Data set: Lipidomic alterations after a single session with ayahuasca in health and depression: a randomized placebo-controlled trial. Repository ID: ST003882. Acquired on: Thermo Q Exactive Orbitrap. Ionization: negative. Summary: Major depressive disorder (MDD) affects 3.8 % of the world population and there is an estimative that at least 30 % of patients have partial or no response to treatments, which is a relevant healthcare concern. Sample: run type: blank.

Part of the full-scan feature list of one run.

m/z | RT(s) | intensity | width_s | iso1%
666.3185 | 575 | 1.0e5 | 6 | -
183.0330 | 576 | 2.2e5 | 12 | -
141.0122 | 576 | 2.0e5 | 9 | -
428.9155 | 576 | 1.1e5 | 12 | -
186.1136 | 576 | 1.1e5 | 4 | -
465.3422 | 577 | 4.2e5 | 10 | -
830.5918 | 577 | 2.1e5 | 34 | -
778.5876 | 577 | 1.8e5 | 17 | -
603.2515 | 577 | 1.6e5 | 4 | -
765.3422 | 577 | 1.3e5 | 7 | -
651.2468 | 577 | 1.2e5 | 6 | -
630.3418 | 577 | 1.1e5 | 12 | -
532.9821 | 577 | 1.1e5 | 4 | -
853.5901 | 577 | 1.1e5 | 8 | -
301.1658 | 577 | 1.8e5 | 19 | -
302.9992 | 577 | 1.5e5 | 28 | -
371.2079 | 577 | 1.2e5 | 12 | -
301.0779 | 577 | 1.2e5 | 11 | -
408.8701 | 577 | 1.1e5 | 7 | -
122.0329 | 577 | 9.2e4 | 8 | -
202.9970 | 578 | 2.1e5 | 47 | -
471.2813 | 578 | 1.8e5 | 11 | -
568.3534 | 578 | 1.6e5 | 12 | -
216.9198 | 578 | 1.4e5 | 7 | -
200.1738 | 578 | 1.3e5 | 21 | -
221.9994 | 578 | 1.2e5 | 4 | -
597.3493 | 578 | 1.1e5 | 4 | -
136.8631 | 578 | 1.0e5 | 6 | -
486.3102 | 578 | 1.0e5 | 5 | -
305.1606 | 578 | 9.3e4 | 7 | -
441.0182 | 579 | 1.9e5 | 51 | -
403.1971 | 579 | 1.7e5 | 11 | -
378.9852 | 579 | 1.1e5 | 17 | -
327.1450 | 579 | 1.1e5 | 9 | -
361.0120 | 579 | 1.1e5 | 9 | -
194.9282 | 579 | 1.4e5 | 14 | -
241.0567 | 579 | 1.1e5 | 5 | -
209.9342 | 579 | 1.1e5 | 7 | -
209.0672 | 579 | 1.1e5 | 6 | -
448.9970 | 579 | 1.0e5 | 9 | -
405.2131 | 579 | 1.0e5 | 7 | -
742.2981 | 579 | 1.0e5 | 7 | -
217.0874 | 580 | 1.8e5 | 58 | -
369.3012 | 580 | 1.4e5 | 7 | -
375.2030 | 580 | 1.0e5 | 5 | -
354.0140 | 581 | 1.6e5 | 51 | -
287.9115 | 581 | 1.4e5 | 18 | -
748.3322 | 581 | 1.3e5 | 4 | -
235.9537 | 582 | 2.7e5 | 51 | -
217.0171 | 582 | 1.6e5 | 45 | -
311.9018 | 582 | 1.4e5 | 12 | -
537.3815 | 582 | 1.3e5 | 9 | -
169.9288 | 582 | 4.1e5 | 33 | -
301.0109 | 582 | 1.5e5 | 3 | -
141.0244 | 582 | 1.4e5 | 26 | -
278.0008 | 582 | 1.3e5 | 18 | -
431.0299 | 582 | 9.4e4 | 5 | -
558.3017 | 583 | 1.4e5 | 17 | -
276.9315 | 583 | 1.3e5 | 12 | -
241.1810 | 583 | 1.2e5 | 11 | -
314.9153 | 583 | 1.0e5 | 4 | -
303.1451 | 583 | 1.0e5 | 7 | -
271.2282 | 584 | 1.6e5 | 25 | -
471.2912 | 584 | 1.6e5 | 11 | -
817.5789 | 584 | 1.4e5 | 8 | -
215.1290 | 584 | 1.4e5 | 30 | -
298.2467 | 584 | 1.2e5 | 7 | -
285.1349 | 584 | 1.1e5 | 8 | -
871.6255 | 584 | 8.8e4 | 7 | -
224.9929 | 585 | 2.1e5 | 15 | -
387.3301 | 585 | 1.4e5 | 24 | -
437.2764 | 585 | 1.4e5 | 10 | -
134.8652 | 585 | 1.3e5 | 41 | -
257.0520 | 585 | 8.8e4 | 8 | -
418.9134 | 585 | 1.1e5 | 12 | -
219.9993 | 585 | 1.1e5 | 6 | -
168.0302 | 586 | 1.3e5 | 7 | -
231.0874 | 586 | 1.2e5 | 23 | -
123.9021 | 587 | 1.7e5 | 17 | -
733.5510 | 587 | 1.7e5 | 13 | -
197.9632 | 587 | 1.3e5 | 12 | -
186.1136 | 587 | 1.3e5 | 5 | -
148.9701 | 587 | 1.1e5 | 20 | -
472.9167 | 587 | 8.7e4 | 6 | -
131.0713 | 587 | 8.5e4 | 12 | -
153.0920 | 587 | 1.3e5 | 6 | -
390.2946 | 587 | 1.2e5 | 35 | -
293.8914 | 587 | 1.2e5 | 5 | -
313.2386 | 587 | 1.0e5 | 16 | -
325.2386 | 587 | 1.0e5 | 9 | -
457.9990 | 588 | 1.9e5 | 34 | -
621.0021 | 588 | 1.1e5 | 7 | -
122.0328 | 588 | 9.7e4 | 4 | -
313.9312 | 589 | 2.8e5 | 69 | -
392.9056 | 589 | 1.5e5 | 6 | -
225.1135 | 589 | 1.3e5 | 6 | -
118.0412 | 589 | 1.2e5 | 7 | -
229.1080 | 589 | 1.1e5 | 25 | -
226.1452 | 589 | 8.1e4 | 4 | -
203.9828 | 590 | 1.7e5 | 41 | -
327.2542 | 590 | 1.4e5 | 20 | -
317.1969 | 590 | 1.4e5 | 5 | -
828.2836 | 590 | 1.3e5 | 4 | -
360.0170 | 590 | 2.0e5 | 71 | -
550.5290 | 590 | 1.9e5 | 26 | -
686.5698 | 591 | 1.7e5 | 4 | -
345.1556 | 591 | 1.4e5 | 22 | -
844.6068 | 591 | 1.3e5 | 4 | -
245.9972 | 591 | 1.3e5 | 11 | -
113.0609 | 591 | 1.3e5 | 17 | -
407.2825 | 591 | 1.2e5 | 15 | -
475.2549 | 591 | 1.1e5 | 14 | -
363.0427 | 591 | 9.3e4 | 6 | -
465.4309 | 592 | 1.3e5 | 15 | -
216.9849 | 592 | 9.6e4 | 4 | -
403.1971 | 592 | 1.9e5 | 25 | -
487.4009 | 592 | 1.6e5 | 4 | -
301.1295 | 592 | 1.4e5 | 12 | -
126.9051 | 592 | 1.3e5 | 14 | -
442.9796 | 592 | 1.1e5 | 7 | -
178.0955 | 592 | 9.8e4 | 9 | -
333.1557 | 592 | 9.6e4 | 9 | -
405.2661 | 592 | 8.7e4 | 7 | -
298.1565 | 593 | 1.9e5 | 41 | -
698.3293 | 593 | 1.5e5 | 32 | -
453.3950 | 593 | 1.1e5 | 8 | -
157.0506 | 594 | 1.6e5 | 16 | -
285.2710 | 594 | 1.2e5 | 16 | -
241.1446 | 595 | 1.7e5 | 43 | -
311.9017 | 595 | 1.7e5 | 7 | -
375.1661 | 595 | 1.6e5 | 4 | -
603.3066 | 595 | 1.6e5 | 10 | -
229.0448 | 595 | 1.5e5 | 16 | -
141.0922 | 595 | 1.3e5 | 6 | -
146.0247 | 595 | 1.9e5 | 45 | -
162.0197 | 595 | 1.6e5 | 39 | -
830.5920 | 595 | 1.3e5 | 11 | -
816.5326 | 595 | 1.3e5 | 11 | -
428.9155 | 595 | 1.2e5 | 14 | -
303.1451 | 595 | 9.7e4 | 6 | -
343.1763 | 596 | 1.5e5 | 13 | -
677.6088 | 596 | 1.2e5 | 5 | -
779.5910 | 596 | 1.1e5 | 9 | -
375.2391 | 596 | 1.0e5 | 4 | -
867.5956 | 597 | 2.4e5 | 23 | -
637.3062 | 597 | 1.8e5 | 15 | -
180.0667 | 597 | 1.6e5 | 38 | -
215.1289 | 597 | 1.5e5 | 14 | -
375.2935 | 597 | 1.4e5 | 7 | -
358.9460 | 597 | 1.3e5 | 10 | -
393.1712 | 597 | 1.3e5 | 8 | -
411.3484 | 597 | 1.3e5 | 12 | -
635.3247 | 597 | 1.3e5 | 4 | -
361.1869 | 597 | 1.3e5 | 4 | -
369.3012 | 597 | 1.2e5 | 9 | -
371.1712 | 597 | 1.2e5 | 8 | -
545.0152 | 597 | 1.2e5 | 17 | -
126.9872 | 597 | 1.0e5 | 6 | -
653.5840 | 598 | 2.6e5 | 7 | -
471.2916 | 598 | 2.0e5 | 7 | -
681.3026 | 598 | 1.7e5 | 17 | -
619.5673 | 598 | 1.6e5 | 21 | -
226.1451 | 598 | 1.5e5 | 7 | -
375.2025 | 598 | 1.4e5 | 13 | -
122.0329 | 598 | 1.3e5 | 6 | -
463.3276 | 598 | 1.1e5 | 4 | -
156.0052 | 598 | 7.8e4 | 5 | -
429.2129 | 599 | 1.4e5 | 3 | -
200.1738 | 599 | 1.3e5 | 6 | -
231.0875 | 599 | 1.2e5 | 6 | -
252.9789 | 600 | 1.5e5 | 25 | -
270.2522 | 600 | 1.2e5 | 7 | -
461.2400 | 600 | 1.2e5 | 5 | -
387.3300 | 600 | 1.2e5 | 6 | -
217.0138 | 600 | 3.6e5 | 12 | -
389.1820 | 601 | 1.4e5 | 35 | -
174.9925 | 601 | 1.4e5 | 21 | -
229.1443 | 601 | 1.3e5 | 5 | -
180.0668 | 602 | 1.3e5 | 4 | -
216.9880 | 602 | 1.2e5 | 7 | -
333.1554 | 602 | 1.2e5 | 5 | -
357.1920 | 603 | 2.2e5 | 64 | -
459.3273 | 603 | 1.8e5 | 9 | -
271.2281 | 603 | 1.5e5 | 5 | -
762.5987 | 603 | 1.5e5 | 4 | -
291.0078 | 603 | 1.1e5 | 4 | -
826.5606 | 605 | 2.1e5 | 24 | 64
132.8679 | 605 | 1.6e5 | 4 | -
623.3036 | 605 | 1.3e5 | 4 | -
301.1297 | 605 | 1.2e5 | 9 | -
648.3251 | 606 | 3.5e5 | 6 | 46
923.5825 | 606 | 2.2e5 | 26 | -
779.5896 | 606 | 1.6e5 | 4 | -
503.2865 | 606 | 1.5e5 | 6 | -
168.0302 | 606 | 1.4e5 | 18 | -
280.9743 | 606 | 1.9e5 | 25 | -
209.9690 | 606 | 1.8e5 | 51 | -
686.5694 | 606 | 1.7e5 | 14 | -
299.1866 | 606 | 1.1e5 | 7 | -
512.3287 | 607 | 2.0e5 | 22 | -
283.1917 | 607 | 1.6e5 | 42 | -
509.3160 | 607 | 1.5e5 | 9 | -
285.2074 | 607 | 1.4e5 | 9 | -
259.1189 | 607 | 1.4e5 | 5 | -
448.3356 | 607 | 1.1e5 | 9 | -
173.1183 | 607 | 1.0e5 | 12 | -
305.1607 | 608 | 1.3e5 | 5 | -
387.3302 | 608 | 1.4e5 | 4 | -
465.4314 | 608 | 1.4e5 | 4 | -
484.3129 | 609 | 4.3e5 | 23 | -
228.0453 | 609 | 2.3e5 | 14 | -
183.0331 | 609 | 2.2e5 | 34 | -
127.0401 | 609 | 1.8e5 | 13 | -
816.5321 | 609 | 1.6e5 | 4 | -
226.1452 | 609 | 1.6e5 | 5 | -
317.1971 | 609 | 1.5e5 | 17 | -
770.3160 | 609 | 1.4e5 | 5 | -
125.0971 | 609 | 1.4e5 | 7 | -
561.3261 | 610 | 3.8e5 | 20 | -
287.9117 | 610 | 2.2e5 | 12 | -
301.1659 | 610 | 1.9e5 | 15 | -
225.1133 | 610 | 1.5e5 | 6 | -
224.9928 | 610 | 1.3e5 | 10 | -
156.9985 | 611 | 2.0e5 | 20 | -
445.2438 | 611 | 1.8e5 | 46 | -
217.0127 | 611 | 3.5e5 | 19 | -
563.2842 | 611 | 2.3e5 | 20 | -
301.0777 | 611 | 2.2e5 | 24 | -
201.0769 | 611 | 1.7e5 | 73 | -
393.2679 | 611 | 1.5e5 | 17 | -
361.1871 | 611 | 1.4e5 | 9 | -
447.3336 | 612 | 4.5e5 | 22 | -
922.5798 | 612 | 3.2e5 | 33 | -
135.0452 | 612 | 2.8e5 | 11 | -
689.5580 | 612 | 2.3e5 | 19 | -
441.0183 | 612 | 2.2e5 | 14 | -
234.1581 | 612 | 2.0e5 | 22 | -
300.2627 | 612 | 1.7e5 | 53 | -
330.9472 | 612 | 1.6e5 | 7 | -
252.9790 | 612 | 1.5e5 | 7 | -
194.9887 | 612 | 1.4e5 | 8 | -
379.0551 | 612 | 1.2e5 | 8 | -
354.0142 | 613 | 1.8e5 | 9 | -
209.9343 | 613 | 1.7e5 | 12 | -
363.2028 | 613 | 1.3e5 | 12 | -
870.6147 | 614 | 4.1e5 | 31 | -
353.3426 | 614 | 3.2e5 | 13 | -
486.3102 | 614 | 2.1e5 | 20 | -
227.1654 | 614 | 2.0e5 | 28 | -
217.1082 | 614 | 2.0e5 | 25 | -
478.9854 | 614 | 1.8e5 | 12 | -
556.8571 | 614 | 1.8e5 | 7 | -
241.1446 | 614 | 1.7e5 | 11 | -
331.1763 | 614 | 1.7e5 | 7 | -
155.1077 | 614 | 1.6e5 | 6 | -
319.0339 | 614 | 2.9e5 | 41 | -
621.5825 | 614 | 2.3e5 | 18 | -
146.0247 | 614 | 1.7e5 | 5 | -
229.1080 | 614 | 1.7e5 | 11 | -
209.0672 | 614 | 1.4e5 | 17 | -
665.6097 | 615 | 2.6e5 | 6 | -
431.2288 | 615 | 2.0e5 | 25 | -
276.9314 | 615 | 2.0e5 | 7 | -
409.4052 | 616 | 3.3e5 | 27 | -
445.2574 | 616 | 2.1e5 | 11 | -
203.0299 | 616 | 2.0e5 | 5 | -
157.0506 | 616 | 2.0e5 | 11 | -
465.5750 | 616 | 1.4e5 | 11 | -
200.9452 | 616 | 2.6e5 | 22 | -
343.1763 | 616 | 2.5e5 | 4 | -
421.2996 | 616 | 2.1e5 | 4 | -
372.8865 | 616 | 2.0e5 | 6 | -
661.5261 | 617 | 2.3e5 | 22 | -
168.0197 | 617 | 2.0e5 | 63 | -
644.3576 | 617 | 1.8e5 | 11 | -
174.9925 | 617 | 1.7e5 | 7 | -
242.1763 | 618 | 2.1e5 | 16 | -
677.2900 | 618 | 1.8e5 | 9 | -
202.9970 | 618 | 1.6e5 | 6 | -
311.9019 | 619 | 4.4e5 | 36 | -
464.0158 | 619 | 1.5e5 | 5 | -
389.0768 | 619 | 3.7e5 | 60 | -
364.8894 | 620 | 3.0e5 | 12 | -
759.5658 | 620 | 2.4e5 | 13 | -
228.0456 | 620 | 1.9e5 | 7 | -
397.9310 | 620 | 1.9e5 | 12 | -
387.3304 | 620 | 1.5e5 | 6 | -
256.9461 | 621 | 4.1e5 | 46 | -
312.8992 | 621 | 3.1e5 | 28 | -
435.8608 | 621 | 2.5e5 | 11 | -
376.8916 | 621 | 2.4e5 | 4 | -
431.0302 | 621 | 2.4e5 | 22 | -
300.9122 | 621 | 1.8e5 | 9 | -
632.8431 | 621 | 1.6e5 | 6 | -
442.9799 | 621 | 2.3e5 | 14 | -
387.2029 | 621 | 2.2e5 | 33 | -
328.8848 | 621 | 2.1e5 | 4 | -
217.1081 | 621 | 2.0e5 | 4 | -
325.3113 | 621 | 2.0e5 | 17 | -
491.2459 | 622 | 3.0e5 | 43 | -
359.1714 | 622 | 2.8e5 | 48 | -
242.2207 | 622 | 2.4e5 | 7 | -
101.0608 | 622 | 2.0e5 | 37 | -
468.8363 | 622 | 1.8e5 | 6 | -
766.2882 | 623 | 3.9e5 | 22 | -
318.0369 | 623 | 3.8e5 | 54 | -
471.2815 | 623 | 2.8e5 | 29 | -
770.3157 | 623 | 2.4e5 | 14 | -
287.9117 | 623 | 1.9e5 | 9 | -
537.6832 | 623 | 1.7e5 | 5 | -
423.4210 | 624 | 4.0e5 | 24 | -
459.3277 | 624 | 3.6e5 | 59 | -
353.9296 | 624 | 2.8e5 | 18 | -
537.2924 | 624 | 2.3e5 | 22 | -
187.0978 | 624 | 2.0e5 | 6 | -
255.9491 | 624 | 3.6e5 | 47 | -
943.8072 | 624 | 3.3e5 | 4 | -
437.0258 | 624 | 3.0e5 | 37 | -
825.3079 | 624 | 2.9e5 | 12 | -
350.9479 | 624 | 2.7e5 | 11 | -
375.2937 | 624 | 2.6e5 | 35 | -
199.1340 | 624 | 2.4e5 | 6 | -
592.9215 | 624 | 2.4e5 | 19 | -
548.3143 | 624 | 2.4e5 | 6 | -
298.1566 | 624 | 2.4e5 | 11 | -
534.8213 | 624 | 2.2e5 | 6 | -
334.9932 | 624 | 2.1e5 | 12 | -
283.1916 | 624 | 1.9e5 | 9 | -
355.0109 | 625 | 4.0e5 | 51 | -
336.9521 | 625 | 3.3e5 | 49 | -
369.3010 | 625 | 2.6e5 | 9 | -
216.0043 | 625 | 2.3e5 | 12 | -
216.9182 | 625 | 2.0e5 | 76 | -
408.8701 | 626 | 4.0e5 | 38 | -
695.6306 | 626 | 3.0e5 | 5 | -
496.8907 | 626 | 2.8e5 | 11 | -
331.1765 | 626 | 2.6e5 | 10 | -
216.9886 | 626 | 2.0e5 | 17 | -
211.1340 | 626 | 1.8e5 | 12 | -
365.0320 | 626 | 4.3e5 | 47 | -
574.9656 | 626 | 4.1e5 | 49 | -
394.9796 | 626 | 4.0e5 | 63 | -
744.2958 | 626 | 3.3e5 | 14 | -
819.3136 | 626 | 3.1e5 | 14 | -
449.0982 | 626 | 2.9e5 | 28 | -
437.2766 | 626 | 2.7e5 | 24 | -
209.9690 | 626 | 2.0e5 | 8 | -
727.2832 | 626 | 1.9e5 | 7 | -
428.9154 | 627 | 4.4e5 | 28 | -
373.0110 | 627 | 2.4e5 | 7 | -
209.9342 | 627 | 2.3e5 | 15 | -
304.9643 | 627 | 2.2e5 | 25 | -
112.9824 | 627 | 1.9e5 | 11 | -
402.9964 | 627 | 1.8e5 | 8 | -
879.2799 | 627 | 1.6e5 | 5 | -
328.9592 | 628 | 3.6e5 | 24 | -
407.2826 | 628 | 3.4e5 | 9 | -
661.6140 | 628 | 3.0e5 | 9 | -
396.8766 | 628 | 3.0e5 | 19 | -
684.5977 | 628 | 3.0e5 | 30 | -
490.2508 | 628 | 2.1e5 | 9 | -
403.1971 | 628 | 2.1e5 | 18 | -
438.9671 | 628 | 2.0e5 | 9 | -
293.8913 | 629 | 4.5e5 | 32 | -
765.3409 | 629 | 4.2e5 | 26 | -
396.9831 | 629 | 3.7e5 | 51 | -
766.3425 | 629 | 3.7e5 | 11 | -
717.3377 | 629 | 3.6e5 | 14 | -
767.2861 | 629 | 3.1e5 | 24 | -
487.2904 | 629 | 2.7e5 | 39 | -
572.8237 | 629 | 2.5e5 | 5 | -
478.9851 | 629 | 2.5e5 | 9 | -
829.2832 | 629 | 2.1e5 | 7 | -
663.6299 | 629 | 4.3e5 | 16 | -
285.0264 | 629 | 4.2e5 | 44 | -
315.9276 | 629 | 3.5e5 | 38 | -
334.9386 | 629 | 3.2e5 | 12 | -
602.3104 | 629 | 3.2e5 | 9 | -
209.0044 | 629 | 3.2e5 | 47 | -
254.9068 | 629 | 2.8e5 | 18 | -
500.9168 | 629 | 2.5e5 | 8 | -
950.6103 | 630 | 3.9e5 | 34 | -
563.2792 | 630 | 3.3e5 | 21 | -
275.0265 | 630 | 2.7e5 | 16 | -
844.6079 | 630 | 2.5e5 | 8 | -
328.8847 | 630 | 2.3e5 | 6 | -
314.9808 | 631 | 3.8e5 | 29 | -
271.2279 | 631 | 2.6e5 | 11 | -
141.0243 | 631 | 2.2e5 | 8 | -
242.1763 | 631 | 2.1e5 | 8 | -
711.3421 | 631 | 4.3e5 | 13 | -
412.9506 | 631 | 4.1e5 | 50 | -
567.3786 | 631 | 3.9e5 | 31 | -
156.9442 | 631 | 3.2e5 | 38 | -
510.9186 | 631 | 3.2e5 | 26 | -
183.0331 | 631 | 3.1e5 | 31 | -
816.5763 | 631 | 2.8e5 | 31 | -
224.0235 | 631 | 2.8e5 | 9 | -
873.3031 | 631 | 2.6e5 | 5 | -
338.9137 | 631 | 2.6e5 | 24 | -
